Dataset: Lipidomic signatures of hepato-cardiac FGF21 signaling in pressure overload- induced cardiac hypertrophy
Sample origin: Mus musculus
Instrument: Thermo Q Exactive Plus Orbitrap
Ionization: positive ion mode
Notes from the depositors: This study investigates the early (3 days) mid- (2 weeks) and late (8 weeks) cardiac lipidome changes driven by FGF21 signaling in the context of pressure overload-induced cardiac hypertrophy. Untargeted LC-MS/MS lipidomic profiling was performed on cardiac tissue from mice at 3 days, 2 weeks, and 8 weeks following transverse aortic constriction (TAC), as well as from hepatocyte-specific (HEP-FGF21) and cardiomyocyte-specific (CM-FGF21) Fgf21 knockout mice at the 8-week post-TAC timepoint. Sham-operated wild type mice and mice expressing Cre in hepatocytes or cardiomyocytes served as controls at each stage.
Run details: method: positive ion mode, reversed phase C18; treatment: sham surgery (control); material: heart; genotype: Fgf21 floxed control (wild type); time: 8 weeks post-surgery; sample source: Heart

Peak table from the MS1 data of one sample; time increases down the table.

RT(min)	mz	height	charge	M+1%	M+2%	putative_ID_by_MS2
18.95	233.165	6.1e6	-	-	-
18.95	283.249	5.5e6	1	17	-
18.95	293.222	5.1e6	-	-	-
18.95	231.186	4.6e6	-	-	-
18.95	244.166	4.5e6	-	-	-
18.95	308.233	4.2e6	-	-	-
18.95	306.218	3.6e6	-	-	-
18.95	215.139	3.6e6	-	-	-
18.95	208.133	3.5e6	-	-	-
18.95	253.155	3.4e6	-	-	-
18.95	191.140	3.1e6	-	-	-
18.95	249.196	3.0e6	-	-	-
18.95	192.123	2.9e6	-	-	-
18.95	284.244	2.7e6	-	-	-
18.95	296.197	2.6e6	-	-	-
18.95	267.170	2.1e6	-	-	-
18.95	275.212	1.9e6	-	-	-
18.95	241.155	1.7e6	-	-	-
18.95	281.186	1.5e6	-	-	-
18.98	222.160	1.7e8	1	13	-	C12H20N3O+
18.98	163.123	7.1e7	1	10	-	C10H15N2+
18.98	211.181	4.0e7	1	13	-
18.98	176.119	2.7e7	-	-	-
18.98	332.331	2.3e7	1	26	-
18.98	179.118	1.5e7	1	11	-
18.98	238.155	1.3e7	1	13	-
18.98	193.134	1.3e7	1	12	-
18.98	174.128	1.2e7	1	11	25
18.98	161.108	1.0e7	-	-	-
18.98	360.362	1.0e7	-	-	-
18.98	290.223	7.8e6	-	-	-
18.98	190.134	7.0e6	-	-	-
18.98	190.123	6.4e6	-	-	-
18.98	307.260	6.2e6	-	-	-
18.98	220.145	5.8e6	-	-	-
18.98	290.234	5.2e6	-	-	-
18.98	230.150	5.1e6	-	-	-
18.98	291.218	4.9e6	-	-	-
18.98	164.107	4.9e6	-	-	-	C10H14NO+
18.98	206.129	4.5e6	-	-	-
18.98	201.160	4.2e6	-	-	-
18.98	247.181	4.2e6	-	-	-
18.98	266.186	4.0e6	-	-	-
18.98	246.160	3.8e6	-	-	-
18.98	282.181	3.6e6	-	-	-
18.98	201.139	3.5e6	-	-	-
18.98	256.181	3.5e6	-	-	-
18.98	218.154	3.5e6	-	-	-
18.98	294.218	3.4e6	-	-	-
18.98	188.144	3.4e6	-	-	-
18.98	274.191	3.4e6	-	-	-
18.98	259.192	3.1e6	-	-	-
18.98	305.234	3.0e6	-	-	-
18.98	301.239	3.0e6	-	-	-
18.98	247.144	2.9e6	-	-	-
18.98	178.108	2.8e6	-	-	-
18.98	260.176	2.8e6	-	-	-
18.98	216.134	2.7e6	-	-	-
18.98	288.207	2.7e6	-	-	-
18.98	314.223	2.6e6	-	-	-
18.98	302.223	2.6e6	-	-	-
18.98	204.139	2.5e6	-	-	-
18.98	219.161	2.4e6	-	-	-
18.98	268.165	2.4e6	-	-	-
18.98	254.186	2.3e6	-	-	-
18.98	292.202	2.2e6	-	-	-
18.98	321.276	2.1e6	-	-	-
18.98	289.202	2.1e6	-	-	-
18.98	317.234	2.0e6	-	-	-
18.98	309.228	1.8e6	-	-	-
18.98	227.139	1.8e6	-	-	-
18.98	319.249	1.8e6	-	-	-
18.98	216.150	1.8e6	-	-	-
18.98	254.150	1.8e6	-	-	-
18.98	346.297	1.7e6	-	-	-
18.98	331.249	1.7e6	-	-	-
18.98	295.213	1.6e6	-	-	-
18.98	225.123	1.6e6	-	-	-
18.98	239.139	1.6e6	-	-	-
18.98	293.197	1.5e6	-	-	-
18.98	207.113	1.5e6	-	-	-
19.01	191.154	1.5e8	1	13	-	C12H19N2+
19.01	177.139	9.0e7	1	12	2	C11H17N2+
19.01	246.197	5.9e7	1	16	-
19.01	276.207	4.7e7	1	16	6
19.01	228.171	4.7e7	1	11	21
19.01	237.171	4.3e7	1	13	-
19.01	194.165	3.7e7	1	12	-
19.01	197.165	3.4e7	1	13	-
19.01	241.202	3.1e7	1	13	-
19.01	277.239	2.9e7	1	16	8
19.01	165.139	2.3e7	1	12	-
19.01	260.212	2.0e7	1	18	-
19.01	196.181	1.8e7	1	11	-	C11H22N3+
19.01	264.218	1.8e7	1	15	17
19.01	195.149	1.8e7	1	12	-	C11H19N2O+
19.01	278.234	1.7e7	1	15	8
19.01	242.186	1.6e7	1	13	71
19.01	208.181	1.5e7	1	13	-	C12H22N3+
19.01	225.207	1.4e7	1	14	-
19.01	151.123	1.4e7	-	-	-
19.01	206.165	1.3e7	1	13	-
19.01	235.192	1.3e7	1	15	-	C13H23N4+
19.01	245.165	1.3e7	-	-	-
19.01	275.223	1.3e7	1	16	-
19.01	211.144	1.2e7	1	11	-	C11H19N2O2+
19.01	291.254	1.2e7	1	15	-
19.01	192.150	1.1e7	-	-	-
19.01	160.112	1.1e7	1	14	-
19.01	179.154	1.1e7	1	15	11
19.01	253.166	1.0e7	-	-	-
19.01	262.191	1.0e7	1	14	-
19.01	284.331	9.8e6	-	-	-
19.01	255.218	9.6e6	-	-	-
19.01	212.176	9.6e6	-	-	-
19.01	254.223	9.5e6	-	-	-
19.01	180.150	9.3e6	1	13	-	C10H18N3+
19.01	167.118	9.1e6	-	-	-	C9H15N2O+
19.01	234.197	9.0e6	1	15	22
19.01	182.165	9.0e6	-	-	-	C10H20N3+
19.01	279.218	8.9e6	1	18	-
19.01	223.192	8.8e6	-	-	-	C12H23N4+
19.01	223.181	8.6e6	1	23	-
19.01	267.254	8.3e6	-	-	-
19.01	220.181	8.3e6	1	13	-	C13H22N3+
19.01	262.228	8.3e6	-	-	-
19.01	196.145	8.0e6	-	-	-
19.01	213.160	7.9e6	-	-	-
19.01	210.160	7.9e6	-	-	-	C11H20N3O+
19.01	221.176	7.8e6	-	-	-	C12H21N4+
19.01	227.187	7.8e6	-	-	-
19.01	259.181	7.1e6	-	-	-
19.01	231.149	6.9e6	-	-	-
19.01	197.201	6.8e6	-	-	-
19.01	240.207	6.7e6	-	-	-
19.01	226.191	6.4e6	-	-	-
19.01	266.234	6.2e6	-	-	-
19.01	273.207	6.1e6	-	-	-
19.01	175.123	6.0e6	-	-	-
19.01	208.145	5.9e6	-	-	-	C11H18N3O+
19.01	252.171	5.8e6	-	-	-
19.01	202.119	5.8e6	-	-	-
19.01	293.233	5.7e6	-	-	-
19.01	166.134	5.7e6	-	-	-
19.01	236.187	5.6e6	-	-	-
19.01	233.176	5.6e6	-	-	-
19.01	280.250	5.5e6	-	-	-
19.01	267.218	5.3e6	-	-	-
19.01	281.233	5.2e6	-	-	-
19.01	184.145	5.2e6	-	-	-	C9H18N3O+
19.01	200.140	5.1e6	-	-	-	C9H18N3O2+
19.01	239.223	5.1e6	-	-	-
19.01	280.202	5.1e6	-	-	-
19.01	249.171	5.1e6	-	-	-
19.01	265.239	5.0e6	-	-	-
19.01	224.139	4.7e6	-	-	-
19.01	300.207	4.7e6	-	-	-
19.01	154.134	4.6e6	-	-	-
19.01	253.239	4.6e6	-	-	-
19.01	150.128	4.6e6	-	-	-	C10H16N+
19.01	229.155	4.6e6	-	-	-
19.01	263.175	4.6e6	-	-	-
19.01	267.181	4.4e6	-	-	-
19.01	182.129	4.4e6	-	-	-
19.01	247.192	4.4e6	-	-	-
19.01	207.186	4.3e6	-	-	-
19.01	287.223	4.1e6	-	-	-
19.01	243.170	4.0e6	-	-	-
19.01	263.187	3.9e6	-	-	-
19.01	261.207	3.8e6	-	-	-
19.01	274.228	3.8e6	-	-	-
19.01	304.250	3.8e6	-	-	-
19.01	288.243	3.7e6	-	-	-
19.01	153.102	3.6e6	-	-	-
19.01	284.212	3.6e6	-	-	-
19.01	185.201	3.6e6	-	-	-
19.01	164.118	3.6e6	-	-	-
19.01	152.118	3.4e6	-	-	-
19.01	266.197	3.3e6	-	-	-
19.01	221.201	3.3e6	-	-	-
19.01	261.160	3.1e6	-	-	-
19.01	157.170	3.1e6	-	-	-
19.01	212.139	3.1e6	-	-	-
19.01	296.244	3.0e6	-	-	-
19.01	209.176	3.0e6	-	-	-
19.01	167.154	2.9e6	-	-	-
19.01	165.102	2.9e6	-	-	-
19.01	268.238	2.8e6	-	-	-
19.01	268.202	2.8e6	-	-	-
19.01	278.198	2.8e6	-	-	-
19.01	289.239	2.8e6	-	-	-
19.01	209.201	2.7e6	-	-	-
19.01	225.171	2.7e6	-	-	-
19.01	293.245	2.7e6	-	-	-
19.01	292.238	2.7e6	-	-	-
19.01	183.113	2.7e6	-	-	-
19.01	207.161	2.6e6	-	-	-
19.01	224.212	2.6e6	-	-	-
19.01	255.181	2.6e6	-	-	-
19.01	201.124	2.5e6	-	-	-
19.01	264.171	2.5e6	-	-	-
19.01	214.191	2.5e6	-	-	-
19.01	318.265	2.5e6	-	-	-
19.01	303.218	2.4e6	-	-	-
19.01	294.265	2.3e6	-	-	-
19.01	308.244	2.3e6	-	-	-
19.01	272.212	2.2e6	-	-	-
19.01	281.197	2.2e6	-	-	-
19.01	198.197	2.1e6	-	-	-
19.01	223.155	2.1e6	-	-	-
19.01	304.238	2.1e6	-	-	-
19.01	305.270	2.1e6	-	-	-
19.01	262.203	2.0e6	-	-	-
19.01	212.212	2.0e6	-	-	-
19.01	295.249	2.0e6	-	-	-
19.01	304.213	1.9e6	-	-	-
19.01	236.212	1.9e6	-	-	-
19.01	279.254	1.8e6	-	-	-
19.01	316.238	1.8e6	-	-	-
19.01	181.145	1.8e6	-	-	-
19.01	268.213	1.8e6	-	-	-
19.01	173.129	1.7e6	-	-	-
19.01	303.254	1.7e6	-	-	-
19.01	211.156	1.7e6	-	-	-
19.01	270.196	1.6e6	-	-	-
19.01	227.150	1.6e6	-	-	-
19.01	250.155	1.5e6	-	-	-
19.01	211.200	1.5e6	-	-	-
19.01	232.145	1.5e6	-	-	-
19.03	232.181	3.2e7	1	15	-	C14H22N3+
19.03	263.223	2.4e7	1	16	11
19.03	249.207	2.1e7	1	14	7
19.03	248.212	2.1e7	1	13	14
19.03	264.207	2.1e7	-	-	-
19.03	250.203	1.7e7	-	-	-
19.03	251.187	1.6e7	1	13	-
19.03	265.202	1.6e7	1	14	-
19.03	195.186	1.3e7	-	-	-
19.03	211.192	1.2e7	-	-	-	C11H23N4+
19.03	229.170	1.2e7	-	-	-
19.03	248.176	1.1e7	1	14	-
19.03	186.124	1.1e7	-	-	-
19.03	251.223	9.9e6	1	13	-
19.03	193.170	9.6e6	-	-	-
19.03	237.207	9.3e6	-	-	-
19.03	278.223	7.1e6	-	-	-
19.03	253.202	7.0e6	-	-	-
19.03	214.155	6.5e6	-	-	-
19.03	197.129	5.9e6	-	-	-	C10H17N2O2+
19.03	239.187	5.8e6	-	-	-
19.03	280.213	5.2e6	-	-	-
19.03	198.160	5.2e6	-	-	-
19.03	295.260	4.7e6	-	-	-
19.03	181.170	4.0e6	-	-	-
19.03	168.150	3.7e6	-	-	-	C9H18N3+
19.03	238.203	3.2e6	-	-	-
19.03	294.229	3.2e6	-	-	-
19.03	281.245	2.5e6	-	-	-
19.03	307.249	2.4e6	-	-	-
19.03	252.182	2.4e6	-	-	-
19.03	197.176	2.1e6	-	-	-
19.03	235.156	2.0e6	-	-	-
19.03	269.197	1.7e6	-	-	-
19.03	193.145	1.7e6	-	-	-
19.09	168.113	4.0e6	-	-	-
19.09	236.140	1.6e6	-	-	-
19.64	304.300	6.0e6	-	-	-	C21H38N [M]+
